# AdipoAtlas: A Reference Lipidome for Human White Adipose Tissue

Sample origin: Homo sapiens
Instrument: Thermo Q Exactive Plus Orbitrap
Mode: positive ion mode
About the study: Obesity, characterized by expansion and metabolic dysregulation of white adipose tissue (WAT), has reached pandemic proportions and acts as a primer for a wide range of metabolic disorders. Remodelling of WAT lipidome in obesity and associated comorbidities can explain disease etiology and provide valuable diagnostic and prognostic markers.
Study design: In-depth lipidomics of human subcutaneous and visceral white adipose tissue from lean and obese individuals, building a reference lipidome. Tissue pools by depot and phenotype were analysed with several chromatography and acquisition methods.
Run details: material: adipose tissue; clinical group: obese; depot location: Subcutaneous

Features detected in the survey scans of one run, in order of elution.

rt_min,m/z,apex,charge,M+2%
2.71,155.974,8.2e5,-,-
2.71,173.082,6.5e5,-,-
2.74,280.227,3.7e6,1,-
2.74,278.211,2.9e6,1,-
2.74,414.336,8.1e5,1,-
2.74,350.269,7.4e5,1,-
2.74,361.169,2.9e6,-,-
2.74,697.361,1.8e6,-,-
2.74,613.340,1.5e6,-,-
2.74,362.759,1.4e6,2,-
2.74,242.175,1.3e6,3,-
2.74,312.290,9.6e5,1,-
2.74,183.088,6.4e5,-,-
2.74,610.404,6.1e5,-,-
2.74,713.335,5.7e5,-,-
2.74,288.298,5.1e5,-,-
2.75,164.093,6.5e5,-,-
2.75,160.087,6.5e5,-,-
2.75,183.124,4.9e5,-,-
2.76,154.984,7.9e5,-,-
2.76,224.114,7.6e5,-,-
2.79,175.098,1.1e6,-,-
2.80,175.985,2.1e6,-,-
2.80,177.981,8.8e5,-,-
2.80,292.248,8.3e5,1,-
2.80,384.362,7.4e5,-,-
2.80,480.353,6.2e5,1,-
2.85,167.093,1.3e6,-,-
2.85,181.145,5.8e5,-,-
2.89,223.064,5.6e5,-,-
2.90,167.093,1.1e6,-,-
2.90,334.238,9.0e5,1,-
2.90,192.113,5.4e5,-,-
2.91,361.169,1.9e6,-,-
2.91,609.902,9.0e5,-,-
2.91,221.170,6.0e5,-,-
2.93,151.098,3.8e6,-,-
2.94,697.361,9.1e5,-,-
2.94,318.279,8.9e5,-,-
2.94,645.429,6.2e5,-,-
2.99,151.098,3.4e6,-,-
2.99,199.039,2.3e6,-,-
2.99,167.093,9.6e5,-,-
2.99,631.916,8.0e5,1,-
2.99,162.969,6.1e5,-,-
2.99,203.996,5.8e5,-,-
2.99,464.208,5.7e5,1,-
2.99,161.968,5.6e5,-,-
2.99,244.264,4.9e5,-,-
3.00,158.027,2.8e6,-,-
3.02,151.098,3.1e6,-,-
3.03,355.220,2.1e6,-,-
3.06,697.361,1.5e6,1,-
3.06,673.341,1.3e6,1,-
3.06,658.370,8.5e5,-,-
3.06,693.410,7.0e5,-,-
3.06,154.984,5.8e5,-,-
3.06,362.759,5.7e5,2,-
3.06,713.335,5.4e5,1,-
3.06,242.175,5.3e5,3,-
3.09,692.406,2.0e6,-,-
3.09,186.995,6.1e5,-,-
3.09,188.093,6.0e5,-,-
3.11,158.013,3.7e6,-,-
3.11,335.223,3.2e6,2,-
3.11,175.985,2.5e6,-,-
3.11,211.012,2.3e6,-,-
3.11,326.709,1.6e6,2,-
3.11,158.973,1.5e6,-,-
3.11,177.981,9.9e5,-,-
3.11,202.000,7.1e5,-,-
3.11,193.986,7.0e5,-,-
3.11,346.707,6.7e5,-,-
3.11,355.722,6.7e5,-,-
3.11,201.072,6.2e5,-,-
3.11,161.968,5.7e5,-,-
3.11,176.983,5.3e5,-,-
3.12,165.114,3.5e6,1,-
3.12,167.093,1.4e6,-,-
3.12,219.135,8.2e5,-,-
3.12,166.109,5.7e5,-,-
3.12,169.145,5.5e5,-,-
3.12,208.156,5.0e5,-,-
3.12,179.093,1.7e6,-,-
3.12,175.098,1.4e6,-,-
3.12,188.093,7.9e5,-,-
3.13,165.077,1.7e6,-,-
3.13,152.082,1.0e6,-,-
3.13,156.077,8.1e5,-,-
3.14,736.432,2.7e6,1,10
3.14,741.388,2.0e6,1,10
3.14,657.367,2.0e6,-,-
3.14,613.341,1.9e6,1,-
3.14,405.195,1.6e6,1,-
3.14,629.314,8.7e5,1,-
3.14,757.361,8.3e5,-,-
3.14,560.302,4.8e5,1,-
3.15,550.629,2.4e6,1,8
3.16,335.222,3.3e6,-,-
3.16,368.720,2.2e6,2,-
3.16,323.181,1.9e6,1,-
3.16,383.213,1.8e6,-,-
3.16,158.973,1.7e6,-,-
3.16,378.236,7.8e5,-,-
3.16,379.711,6.7e5,-,-
3.16,208.119,5.8e5,-,-
3.16,161.968,5.8e5,-,-
3.16,218.140,5.4e5,-,-
3.17,199.039,2.9e6,-,-
3.19,162.969,7.4e5,-,-
3.19,167.093,1.2e6,-,-
3.20,736.432,3.2e6,-,-
3.20,405.195,2.3e6,-,-
3.20,741.388,1.9e6,-,-
3.20,657.367,1.8e6,-,-
3.20,522.597,1.3e6,1,-
3.20,441.332,9.9e5,1,-
3.20,244.263,8.4e5,-,-
3.20,164.093,7.0e5,-,-
3.21,221.170,3.4e6,2,-
3.21,175.985,2.8e6,-,-
3.21,290.248,1.2e6,-,-
3.21,177.981,1.1e6,-,-
3.21,264.196,8.8e5,1,-
3.21,176.023,8.2e5,-,-
3.21,201.072,7.8e5,-,-
3.21,176.983,5.1e5,-,-
3.23,161.082,2.2e6,-,-
3.23,167.093,1.2e6,-,-
3.23,173.082,5.7e5,-,-
3.24,741.387,1.6e6,-,-
3.24,657.366,1.5e6,-,-
3.24,152.082,9.4e5,-,-
3.25,231.116,1.7e6,-,-
3.25,217.050,7.1e5,-,-
3.27,302.196,1.8e6,1,-
3.30,652.411,3.3e6,1,7
3.30,151.098,2.9e6,-,-
3.30,741.387,2.3e6,1,10
3.30,736.432,2.2e6,1,-
3.30,657.366,2.1e6,1,-
3.30,405.195,1.8e6,1,-
3.30,673.340,9.2e5,1,-
3.30,757.361,6.7e5,1,-
3.31,175.098,1.3e6,-,-
3.31,197.001,8.0e5,-,-
3.31,155.974,7.0e5,-,-
3.38,153.113,3.9e6,-,-
3.38,242.284,1.9e6,1,-
3.38,741.387,1.8e6,-,-
3.38,657.366,1.8e6,-,-
3.38,609.401,1.5e6,-,-
3.38,206.175,1.2e6,-,-
3.38,167.093,1.2e6,-,-
3.38,179.129,1.0e6,-,-
3.38,653.414,9.2e5,-,-
3.38,475.325,8.8e5,-,-
3.38,155.093,5.9e5,-,-
3.38,184.170,5.1e5,-,-
3.38,181.145,5.0e5,-,-
3.38,164.921,4.9e5,-,-
3.38,645.931,4.8e5,-,-
3.39,169.108,1.1e6,-,-
3.39,222.055,5.4e5,-,-
3.39,632.417,5.2e5,-,-
3.43,175.985,3.4e6,-,-
3.43,231.116,1.8e6,-,-
3.43,177.981,1.4e6,-,-
3.43,176.023,1.2e6,-,-
3.43,201.072,1.1e6,-,-
3.43,217.050,8.4e5,-,-
3.43,162.969,7.3e5,-,-
3.43,176.983,5.7e5,-,-
3.44,151.098,2.8e6,-,-
3.44,158.973,2.2e6,-,-
3.44,161.968,7.2e5,-,-
3.44,158.978,6.2e5,-,-
3.44,631.414,1.8e6,2,-
3.44,452.322,1.4e6,1,-
3.44,268.191,1.3e6,-,-
3.44,457.277,1.2e6,-,-
3.44,609.902,1.0e6,-,-
3.44,645.429,8.4e5,1,-
3.44,186.995,7.2e5,-,-
3.45,657.367,2.4e6,-,-
3.45,741.388,2.1e6,1,-
3.45,673.341,1.0e6,-,-
3.45,504.239,5.1e5,1,-
3.49,199.999,3.5e6,-,-
3.49,335.223,3.4e6,2,-
3.49,214.253,3.3e6,1,-
3.49,211.012,3.1e6,-,-
3.49,151.098,3.0e6,-,-
3.49,165.051,2.7e6,1,-
3.49,183.062,2.0e6,-,-
3.49,202.994,1.9e6,-,-
3.49,657.367,1.4e6,-,-
3.49,203.996,7.9e5,-,-
3.49,379.711,7.3e5,-,-
3.49,235.012,6.2e5,-,-
3.49,201.997,5.6e5,-,-
3.50,326.709,1.5e6,1,-
3.50,193.986,7.6e5,-,-
3.53,736.432,2.3e6,1,-
3.53,741.388,1.5e6,-,-
3.56,657.367,1.9e6,-,-
3.56,161.082,1.9e6,-,-
3.56,673.340,1.2e6,-,-
3.56,175.098,1.1e6,-,-
3.56,223.064,6.1e5,-,-
3.57,186.995,1.0e6,-,-
3.57,201.072,9.7e5,-,-
3.57,217.050,7.9e5,-,-
3.57,161.968,6.9e5,-,-
3.57,164.921,5.2e5,-,-
3.58,175.985,2.9e6,-,-
3.58,176.023,1.2e6,-,-
3.62,657.366,1.2e6,-,-
3.63,199.039,3.2e6,-,-
3.63,228.232,1.7e6,1,-
3.63,785.414,1.2e6,-,-
3.63,475.325,1.0e6,1,-
3.63,453.343,1.0e6,1,-
3.63,298.347,7.7e5,1,-
3.63,222.055,5.6e5,-,-
3.64,631.915,1.5e6,2,-
3.66,152.082,7.6e5,1,-
3.67,151.098,2.7e6,-,-
3.67,219.174,7.1e5,-,-
3.69,801.388,6.3e5,1,-
3.70,212.074,2.7e6,-,-
3.70,360.362,2.1e6,1,-
3.70,701.392,1.4e6,1,8
3.74,151.098,3.8e6,-,-
3.74,306.290,3.0e6,1,-
3.74,165.114,2.4e6,-,-
3.74,449.222,2.1e6,1,-
3.74,390.733,1.0e6,-,-
3.74,152.118,6.8e5,-,-
3.75,748.527,3.7e6,1,-
3.75,399.748,3.1e6,1,-
3.75,653.427,2.3e6,2,-
3.75,631.414,2.1e6,-,-
3.75,367.207,1.8e6,-,-
3.75,348.722,1.8e6,2,-
3.75,158.973,1.8e6,-,-
3.75,776.559,1.6e6,1,-
3.75,427.240,1.4e6,1,-
3.75,774.542,1.3e6,1,-
3.75,778.575,1.3e6,1,-
3.75,667.442,9.2e5,-,-
3.75,194.140,8.5e5,-,-
3.75,193.986,7.2e5,-,-
3.75,161.968,6.2e5,-,-
3.75,155.129,5.6e5,-,-
3.75,780.591,5.4e5,1,-
3.75,401.724,5.4e5,2,-
3.75,176.983,5.4e5,-,-
3.76,772.525,7.6e5,1,-
3.76,201.997,5.4e5,-,-
3.77,161.082,1.9e6,-,-
3.77,175.098,1.1e6,1,-
3.78,746.509,9.6e5,1,-
3.80,175.985,2.9e6,-,-
3.80,221.170,1.6e6,2,-
3.80,177.981,1.2e6,-,-
3.80,201.072,5.8e5,-,-
3.81,151.098,3.3e6,-,-
3.81,738.543,1.4e6,1,-
3.81,300.290,1.3e6,1,-
3.81,230.248,9.5e5,-,-
3.81,667.944,6.4e5,-,-
3.81,161.968,6.1e5,-,-
3.81,284.306,4.8e5,-,-
3.82,722.511,2.3e6,1,-
3.82,164.920,6.7e5,-,-
3.83,212.074,2.6e6,-,-
3.83,167.093,9.4e5,-,-
3.85,211.012,3.0e6,1,-
3.85,164.093,5.4e5,-,-
3.85,298.347,4.9e5,-,-
3.85,176.983,4.9e5,-,-
3.87,696.437,3.8e6,1,8
3.87,163.098,3.3e6,-,-
3.87,780.458,2.8e6,1,-
3.87,701.393,1.8e6,1,-
3.87,785.413,1.4e6,1,-
3.89,728.559,3.5e6,1,-
3.89,726.544,3.1e6,1,-
3.89,199.039,2.6e6,1,-
3.89,175.985,2.4e6,-,-
3.89,357.737,2.4e6,-,-
3.89,766.538,2.0e6,1,-
3.89,740.522,1.9e6,-,-
3.89,675.440,1.3e6,2,-
3.89,730.575,1.3e6,-,-
3.89,764.522,7.5e5,1,-
3.89,256.275,6.7e5,-,-
3.89,689.957,5.4e5,-,-
3.89,501.303,5.0e5,-,-
3.91,158.027,3.1e6,-,-
3.93,151.098,3.4e6,-,-
3.93,348.722,2.5e6,-,-
3.93,701.393,2.3e6,-,-
3.93,272.258,1.7e6,1,-
3.93,332.331,1.5e6,-,-
3.93,300.290,1.1e6,-,-
3.93,359.713,8.4e5,-,-
3.93,770.559,6.2e5,-,-
3.93,358.239,5.8e5,-,-
3.93,746.509,5.5e5,-,-
3.95,752.559,3.9e6,1,-
3.95,726.544,3.7e6,1,-
3.95,368.425,3.6e6,1,-
3.95,750.543,3.3e6,1,-
3.95,740.522,3.0e6,1,-
3.95,780.458,2.9e6,1,11
3.95,165.114,2.7e6,1,-
3.95,653.427,2.6e6,2,-
3.95,766.538,2.0e6,1,-
3.95,730.575,1.9e6,1,10
3.95,496.348,1.9e6,1,-
3.95,675.440,1.7e6,2,-
3.95,631.414,1.5e6,2,-
3.95,167.129,1.4e6,-,-
3.95,390.733,1.3e6,2,-
3.95,722.511,1.3e6,-,-
3.95,689.455,1.0e6,2,-
3.95,401.724,9.5e5,-,-
3.95,194.140,9.3e5,-,-
3.95,667.442,9.0e5,2,-
3.95,764.522,7.7e5,-,-
3.95,206.140,7.7e5,-,-
3.95,349.224,7.4e5,-,-
3.95,155.129,6.8e5,-,-
3.95,231.135,6.1e5,-,-
3.95,754.575,5.6e5,1,-
3.95,360.268,5.4e5,-,-
3.95,609.401,5.0e5,-,-
3.95,208.119,5.0e5,-,-
3.96,186.995,2.0e6,-,-
3.96,268.998,1.1e6,-,-
3.96,164.921,9.7e5,-,-
3.96,202.975,9.6e5,-,-
3.96,218.949,6.0e5,-,-
3.96,202.969,5.3e5,-,-
3.96,284.972,5.1e5,-,-
3.96,228.243,4.8e5,-,-
3.97,200.093,4.8e5,-,-
3.98,785.414,1.8e6,1,-
3.98,717.366,1.7e6,-,-
3.98,501.303,1.5e6,1,-
3.98,801.388,1.0e6,-,-
3.98,702.396,8.9e5,-,-
3.98,355.220,5.8e5,-,-
3.98,203.995,5.6e5,-,-
3.98,743.542,5.3e5,-,-
3.98,201.017,5.1e5,-,-
3.99,346.253,2.9e6,1,-
3.99,321.290,2.0e6,1,-
3.99,175.098,1.2e6,-,-
3.99,167.093,1.1e6,-,-
3.99,676.443,6.2e5,-,-
4.00,161.082,2.1e6,-,-
4.02,746.570,2.7e6,1,-
4.02,742.538,1.5e6,-,-
4.02,239.212,1.3e6,1,-
4.02,316.212,9.4e5,-,-
4.02,674.512,8.8e5,-,-
4.02,340.394,6.8e5,-,-
4.03,212.074,2.6e6,-,-
4.03,161.082,2.3e6,-,-
4.03,223.064,6.4e5,-,-
4.04,151.098,2.3e6,-,-
4.05,700.527,3.5e6,1,-
4.05,175.985,3.4e6,1,-
4.05,306.279,1.2e6,1,-
4.05,201.072,9.7e5,-,-
4.05,219.018,6.9e5,-,-
4.05,158.978,6.7e5,-,-
4.05,176.983,5.3e5,-,-
4.05,210.097,5.2e5,-,-
4.07,702.543,3.7e6,1,-
4.07,183.062,2.3e6,-,-
4.07,202.994,2.0e6,-,-
4.07,742.538,1.5e6,1,-
4.07,730.575,1.1e6,1,-
4.07,674.512,8.7e5,1,-
4.08,165.051,3.5e6,-,-
4.08,724.527,2.6e6,1,-
4.08,768.553,1.7e6,1,-
4.08,728.559,1.5e6,1,-
4.08,752.559,1.3e6,1,-
4.08,726.544,1.1e6,1,-
4.08,740.522,1.0e6,1,-
4.08,750.543,1.0e6,1,-
4.08,689.455,9.6e5,2,-
4.08,235.012,7.2e5,-,-
4.08,201.997,6.2e5,-,-
4.08,766.537,5.8e5,-,-
